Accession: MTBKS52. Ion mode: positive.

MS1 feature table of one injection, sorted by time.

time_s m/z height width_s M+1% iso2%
854 256.921 1.2e1 3 - -
854 606.596 6.1e0 4 - -
854 467.270 4.3e1 8 - -
854 619.121 8.1e0 4 - -
854 101.509 8.1e0 4 - -
855 483.274 3.9e1 8 - -
855 578.210 2.8e1 4 - -
855 158.963 1.9e1 6 - -
855 617.414 2.2e1 5 - -
855 417.253 1.6e1 5 - -
855 313.913 8.1e0 4 - -
855 579.194 7.1e0 6 - -
856 540.192 3.8e1 7 - -
856 383.261 7.6e0 4 - -
856 147.962 6.1e0 6 - -
856 606.596 6.1e0 4 - -
856 140.999 3.8e1 10 - -
856 182.972 3.0e1 5 - -
857 599.410 2.4e1 8 50 -
857 186.981 2.9e1 3 - -
857 468.279 1.3e1 7 - -
858 143.964 4.9e1 11 - -
858 100.015 1.9e1 13 - -
858 138.982 1.1e1 4 - -
858 101.971 1.0e1 4 - -
858 101.505 9.4e0 6 - -
858 528.360 6.1e0 5 - -
858 312.269 2.9e1 6 - -
858 304.977 2.1e1 5 - -
858 141.953 1.6e1 4 - -
858 539.688 7.1e0 3 - -
859 967.571 2.6e1 4 - -
859 142.991 1.7e1 11 - -
859 616.416 1.4e1 4 - -
859 144.982 1.2e1 6 - -
859 513.229 9.1e0 6 - -
859 223.994 2.5e1 6 - -
859 158.963 1.6e1 5 - -
859 113.971 9.1e0 4 - -
859 488.371 7.4e0 7 - -
860 581.255 7.1e0 5 - -
861 337.285 1.7e1 9 - -
861 271.605 1.5e1 8 - -
861 570.466 7.1e0 2 - -
861 449.268 5.1e1 3 - -
861 399.317 1.7e1 6 - -
861 101.510 1.3e1 8 - -
862 186.981 3.7e1 11 - -
862 101.010 1.1e1 10 - -
863 137.968 1.0e1 4 - -
863 239.244 8.9e0 6 - -
863 685.128 1.6e1 9 - -
863 580.576 7.1e0 6 - -
864 314.285 5.0e1 5 - -
864 113.015 2.6e1 6 - -
864 113.969 1.2e1 3 - -
864 377.335 7.1e0 6 - -
864 641.132 2.4e1 3 - -
864 270.606 2.3e1 5 - -
864 146.978 1.3e1 3 - -
864 144.985 1.1e1 6 - -
864 1024.485 9.1e0 4 - -
865 507.272 4.9e1 10 - -
865 468.281 1.8e1 4 - -
865 492.451 6.1e0 4 - -
865 438.385 1.8e1 2 - -
865 115.970 1.5e1 5 - -
865 241.894 1.2e1 4 - -
865 101.015 9.1e0 7 - -
866 542.202 2.5e1 7 - -
866 422.382 1.3e1 5 - -
866 140.998 4.1e1 4 - -
866 536.200 1.9e1 4 - -
866 149.016 9.1e0 5 - -
867 182.967 4.0e1 14 - -
867 142.993 1.5e1 10 - -
867 538.207 1.4e1 7 - -
867 399.305 1.3e1 4 - -
867 114.014 9.1e0 9 - -
867 113.516 8.1e0 4 - -
867 246.891 7.1e0 4 - -
868 312.265 2.9e1 15 - -
868 687.144 1.7e1 10 - -
868 622.123 6.1e0 4 - -
868 552.559 6.1e0 5 - -
869 967.552 3.4e1 5 - -
869 1023.471 1.7e1 5 - -
869 417.251 1.2e1 4 - -
869 344.000 1.0e1 5 - -
869 506.486 9.1e0 5 - -
869 270.600 2.1e1 4 - -
869 272.102 1.2e1 6 - -
869 511.731 8.1e0 5 - -
870 485.294 5.3e1 14 - -
870 145.958 2.5e1 10 - -
870 101.072 2.1e1 8 - -
870 271.596 1.2e1 5 - -
870 141.954 1.0e1 4 - -
870 567.165 6.1e0 3 - -
870 100.012 1.9e1 9 - -
870 564.554 9.1e0 5 - -
870 100.961 8.1e0 7 - -
871 582.244 1.3e1 3 - -
871 480.460 8.7e0 6 - -
871 1123.423 6.1e0 5 - -
871 990.541 6.1e0 4 - -
872 284.916 2.5e1 11 - -
872 101.009 1.1e1 13 - -
872 582.595 7.1e0 4 - -
872 186.984 3.3e1 4 - -
872 506.266 2.5e1 8 - -
872 641.127 2.2e1 4 - -
872 241.887 1.4e1 7 - -
872 580.214 1.3e1 4 - -
872 337.276 1.1e1 3 - -
873 449.269 5.1e1 15 - -
873 304.981 3.2e1 6 - -
873 290.617 2.6e1 10 - -
873 101.068 1.9e1 4 - -
873 115.965 1.5e1 13 - -
873 443.350 1.3e1 5 - -
873 543.208 2.9e1 11 - -
873 482.494 1.2e1 3 - -
873 584.486 9.1e0 4 - -
874 965.546 3.0e1 9 - -
874 270.602 2.1e1 6 - -
874 1021.480 1.7e1 5 - -
874 492.454 8.1e0 7 - -
874 269.095 9.1e0 4 - -
874 689.124 8.7e0 4 - -
874 272.094 8.7e0 5 - -
874 568.597 8.1e0 3 - -
874 584.221 6.9e0 6 - -
875 243.891 4.5e1 14 - -
875 291.622 2.0e1 7 - -
875 352.335 1.8e1 5 - -
875 486.308 1.3e1 5 - -
875 969.595 1.3e1 12 - -
875 182.963 2.9e1 4 - -
875 101.073 2.5e1 6 - -
875 110.017 1.1e1 9 - -
876 304.985 1.9e1 5 - -
876 154.972 1.1e1 4 - -
876 302.986 4.9e1 12 - -
876 271.099 4.2e1 13 - -
876 1023.463 1.9e1 7 - -
876 102.129 1.1e1 3 - -
876 536.201 9.1e0 5 - -
876 576.547 9.1e0 5 - -
877 578.204 2.0e1 6 - -
877 165.990 1.1e1 6 - -
877 603.548 6.1e0 6 - -
877 582.233 1.2e1 4 - -
877 590.561 7.1e0 4 - -
878 137.966 8.1e0 6 - -
878 367.627 3.0e1 6 - -
878 721.388 2.3e1 3 - -
879 660.297 3.1e1 6 - -
879 636.635 1.0e1 4 - -
879 738.391 3.4e1 4 - -
879 388.150 2.5e1 5 - -
879 715.200 1.0e1 4 - -
880 291.618 1.9e1 5 - -
880 725.384 1.1e1 3 - -
880 968.596 9.5e0 4 - -
880 512.248 1.3e1 3 - -
880 969.561 1.1e1 7 - -
881 140.999 4.5e1 19 - -
881 554.546 1.7e1 3 - -
881 508.282 1.6e1 4 - -
881 478.442 8.1e0 4 - -
881 483.276 4.1e1 10 27 -
881 468.289 1.9e1 4 - -
882 578.209 2.4e1 4 - -
882 270.606 2.3e1 6 - -
882 144.986 1.8e1 3 - -
882 312.261 1.7e1 4 - -
882 142.989 1.3e1 4 - -
883 641.129 1.8e1 4 - -
883 537.198 1.7e1 4 - -
883 284.920 2.8e1 11 - -
883 967.581 1.9e1 5 - -
883 466.442 1.2e1 3 - -
884 223.992 2.9e1 19 - -
884 100.012 1.5e1 8 - -
884 630.598 6.1e0 4 - -
884 639.136 2.7e1 15 - -
884 566.575 1.3e1 4 - -
884 101.509 1.1e1 6 - -
884 355.325 1.0e1 3 - -
884 246.888 6.1e0 4 - -
885 143.966 4.9e1 6 - -
885 141.985 3.9e1 5 - -
885 552.567 1.2e1 7 - -
885 649.660 9.1e0 8 - -
885 609.625 8.1e0 6 - -
885 271.103 3.5e1 5 - -
885 538.507 1.0e1 4 - -
886 485.291 3.7e1 5 - -
886 685.133 1.7e1 5 - -
886 117.963 1.1e1 3 - -
886 484.493 7.1e0 7 - -
886 245.888 2.7e1 3 - -
886 506.471 1.5e1 7 - -
886 1023.505 1.3e1 4 - -
886 584.482 1.0e1 6 - -
886 154.970 6.1e0 4 - -
887 494.479 1.6e1 4 - -
887 102.132 1.5e1 4 - -
887 987.544 1.0e1 5 - -
887 114.016 9.7e0 5 - -
887 147.957 7.1e0 5 - -
887 144.987 1.8e1 4 - -
887 580.215 1.6e1 8 - -
887 508.279 1.6e1 5 - -
887 113.964 8.1e0 4 - -
888 302.985 4.3e1 9 - -
889 564.545 1.3e1 4 - -
889 687.140 2.1e1 9 - -
889 312.270 2.0e1 7 - -
889 480.444 1.4e1 6 - -
889 578.207 1.3e1 11 - -
889 535.515 7.1e0 4 - -
890 304.978 2.1e1 6 - -
890 101.512 1.5e1 2 - -
890 110.016 1.4e1 5 - -
890 255.242 1.1e1 5 - -
890 313.906 1.0e1 5 - -
890 586.552 9.6e0 5 - -
890 607.616 9.0e0 5 - -
891 467.281 4.4e1 6 - -
891 543.199 3.0e1 9 - -
891 117.965 1.0e1 6 - -
891 449.267 3.0e1 3 - -
891 337.279 1.9e1 4 - -
891 622.620 1.5e1 4 - -
892 145.959 2.6e1 11 - -
892 508.271 2.3e1 5 - -
892 483.279 2.1e1 7 - -
892 632.601 1.3e1 4 - -
892 574.526 8.7e0 5 - -
892 103.958 8.1e0 3 - -
892 290.614 2.0e1 4 - -
892 494.475 1.7e1 4 - -
892 534.500 1.4e1 6 - -
892 927.232 9.1e0 4 - -
893 304.975 1.7e1 4 - -
893 149.027 1.0e1 4 - -
893 596.628 9.1e0 6 - -
893 715.194 9.1e0 4 - -
894 284.919 2.8e1 4 - -
894 542.226 1.9e1 5 - -
894 480.444 1.7e1 4 - -
894 560.531 1.3e1 8 - -
894 468.276 1.3e1 3 - -
894 451.795 9.1e0 3 - -
894 285.926 6.1e0 4 - -
895 146.990 1.3e1 4 - -
895 413.287 8.1e0 5 - -
895 586.560 6.1e0 4 - -
895 291.615 1.3e1 4 - -
895 518.467 1.2e1 5 - -
896 550.542 2.3e1 7 30 -
896 546.500 1.3e1 4 - -
896 315.283 9.1e0 3 - -
897 186.991 2.6e1 5 - -
897 536.513 1.8e1 4 - -
897 494.819 1.5e1 7 - -
897 498.504 6.4e0 4 - -
897 158.966 1.5e1 7 - -
897 582.233 1.3e1 3 - -
897 927.269 9.1e0 3 - -
898 543.209 2.8e1 8 - -
898 486.305 1.1e1 3 - -
899 101.073 3.9e1 19 - -
899 399.406 1.8e1 5 - -
899 156.993 1.4e1 6 - -
899 470.463 1.1e1 4 - -
899 314.284 3.7e1 22 - -
899 568.578 1.6e1 2 - -
899 688.154 1.4e1 4 - -
900 223.991 3.9e1 6 18 -
900 286.913 2.6e1 9 - -
900 457.349 1.8e1 5 - -
900 492.463 1.3e1 10 - -
900 124.963 6.3e0 5 - -
900 336.331 4.8e1 7 - -
900 101.014 2.4e1 2 - -
900 562.542 1.9e1 5 - -
901 485.292 2.7e1 4 - -
901 616.586 1.3e1 5 - -
901 239.238 7.1e0 5 - -
901 105.958 6.1e0 9 - -
901 101.509 3.2e1 8 - -
901 552.557 1.9e1 4 - -
901 608.618 1.2e1 6 - -
902 510.517 2.1e1 8 - -
902 117.965 1.8e1 3 - -
902 113.518 1.3e1 5 - -
902 532.485 1.2e1 4 - -
902 246.888 9.1e0 4 - -
902 927.271 1.0e1 6 - -
903 641.131 1.7e1 4 - -
903 642.518 1.5e1 4 - -
903 542.210 2.5e1 10 - -
903 110.020 2.4e1 28 - -
903 620.630 2.1e1 7 - -
903 548.525 2.0e1 4 - -
903 101.967 1.0e1 10 - -
904 449.269 2.8e1 8 - -
904 564.559 2.0e1 7 - -
904 595.602 9.1e0 5 - -
904 291.272 3.1e1 6 - -
905 596.611 1.7e1 9 - -
905 715.195 1.4e1 3 - -
905 494.469 1.6e1 7 - -
905 137.970 1.5e1 5 - -
905 687.150 1.2e1 5 - -
905 154.973 1.2e1 8 - -
906 467.276 3.6e1 6 - -
906 604.577 1.8e1 12 - -
906 566.573 2.5e1 6 - -
906 562.544 1.9e1 4 - -
906 560.513 1.7e1 3 - -
906 672.660 8.1e0 4 - -
906 111.283 6.7e0 6 - -
907 186.989 4.3e1 4 - -
907 485.300 2.7e1 5 - -
907 576.552 2.1e1 4 - -
907 468.454 1.4e1 8 - -
907 626.565 7.1e0 4 - -
907 505.256 3.7e1 6 - -
907 256.913 2.2e1 5 - -
907 100.964 1.7e1 8 - -
907 632.629 1.7e1 3 - -
907 610.633 1.4e1 3 - -
908 525.530 1.5e1 5 - -
908 246.884 1.4e1 6 - -
908 337.275 1.3e1 6 - -
908 125.970 1.1e1 5 - -
908 111.775 7.4e0 3 - -
908 485.287 2.8e1 5 - -
908 592.578 1.6e1 3 - -
908 311.273 1.2e1 4 - -
908 582.239 1.1e1 4 - -
908 572.533 1.1e1 2 - -
908 391.825 6.1e0 5 - -
909 223.994 5.2e1 10 - -
909 144.987 4.8e1 22 - -
909 465.260 3.6e1 3 - -
909 291.611 1.0e1 7 - -
909 223.997 4.6e1 7 - -
909 449.275 2.6e1 6 - -
909 510.515 2.5e1 8 - -
909 618.611 2.3e1 6 - -
909 286.917 1.9e1 3 - -
909 492.451 1.0e1 5 - -
909 674.666 7.1e0 4 - -
910 927.247 1.7e1 8 - -
910 113.519 1.3e1 8 - -
910 138.982 3.1e1 12 - -
910 636.647 2.2e1 9 - -
910 590.571 2.0e1 7 - -
910 546.517 2.0e1 4 - -
910 542.219 1.7e1 12 - -
910 604.586 1.6e1 10 - -
910 451.808 7.1e0 5 - -
911 623.639 1.7e1 7 - -
911 561.542 1.3e1 6 - -
911 480.442 1.2e1 7 - -
911 311.265 1.0e1 4 - -
911 115.967 5.1e1 38 - -
911 508.276 3.6e1 8 - -
911 536.528 2.9e1 7 - -
911 592.579 2.5e1 5 - -
911 676.680 1.6e1 5 - -
911 509.495 1.4e1 6 - -
911 649.650 9.1e0 3 - -
912 165.995 4.1e1 18 - -
912 101.012 3.5e1 30 - -
912 538.538 2.6e1 8 - -
912 482.475 2.6e1 4 - -
912 100.960 2.7e1 8 - -
912 535.513 1.4e1 3 - -
912 678.703 1.1e1 3 - -
913 548.519 2.5e1 6 - -
913 550.537 2.4e1 6 - -
913 286.907 2.2e1 6 - -
913 496.488 2.1e1 4 - -
913 715.198 1.6e1 9 - -
913 575.539 1.1e1 4 - -
913 101.510 3.8e1 14 - -
913 114.020 2.6e1 3 - -
913 508.488 2.0e1 3 - -
913 447.255 2.0e1 5 - -
913 614.580 1.0e1 4 - -
914 594.594 2.7e1 6 - -
914 102.128 1.5e1 4 - -
914 504.458 7.1e0 6 - -
914 589.249 2.9e1 6 - -
